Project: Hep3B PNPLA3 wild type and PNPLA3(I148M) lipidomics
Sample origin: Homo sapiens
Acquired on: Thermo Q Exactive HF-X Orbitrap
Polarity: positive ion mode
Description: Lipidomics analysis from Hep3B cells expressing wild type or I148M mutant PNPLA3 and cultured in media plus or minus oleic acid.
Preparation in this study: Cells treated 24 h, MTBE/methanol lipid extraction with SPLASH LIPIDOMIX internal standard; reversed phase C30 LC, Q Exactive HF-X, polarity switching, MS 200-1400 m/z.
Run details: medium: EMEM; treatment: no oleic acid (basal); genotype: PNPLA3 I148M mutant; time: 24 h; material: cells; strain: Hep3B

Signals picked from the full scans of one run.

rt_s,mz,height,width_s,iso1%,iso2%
1027,612.608,2.3e6,5,45,-
1027,1296.251,1.9e6,4,106,41
1027,262.253,1.0e6,5,26,-
1027,780.626,7.5e5,5,58,-
1027,686.585,3.5e6,6,49,13
1027,876.685,1.4e6,24,57,-
1028,803.636,2.4e6,6,29,-
1028,383.331,7.2e5,6,-,-
1029,724.605,2.1e6,135,-,-
1032,723.602,4.5e6,212,-,-
1033,271.151,1.3e6,134,-,-
1034,662.644,2.3e6,6,61,17
1034,644.634,1.9e6,6,56,24
1034,722.610,6.0e5,14,-,-
1035,624.628,1.7e6,5,43,-
1035,727.564,1.5e6,11,43,13
1035,706.682,6.7e5,6,50,-
1035,749.619,6.0e5,14,-,-
1035,646.610,5.9e5,5,58,-
1038,844.679,7.3e6,22,55,40
1038,870.694,5.5e6,17,58,17
1038,776.653,3.1e6,19,49,15
1038,874.625,8.3e5,5,84,24
1038,650.641,8.1e5,7,55,-
1038,711.627,5.6e5,6,-,-
1038,878.660,2.6e6,5,51,14
1038,802.672,1.8e6,15,46,-
1038,698.608,1.1e6,10,-,-
1038,384.326,8.3e5,161,-,-
1038,918.693,7.9e5,13,59,-
1038,468.389,7.8e5,285,-,-
1038,973.658,7.5e5,9,41,-
1038,797.690,7.1e5,14,47,-
1038,821.709,5.7e5,12,48,-
1039,1025.932,6.9e5,6,-,-
1040,984.905,5.1e6,4,74,30
1040,1011.917,4.2e6,7,89,34
1041,818.709,7.1e6,14,19,-
1041,947.911,5.8e6,6,74,20
1041,989.861,3.2e6,6,69,26
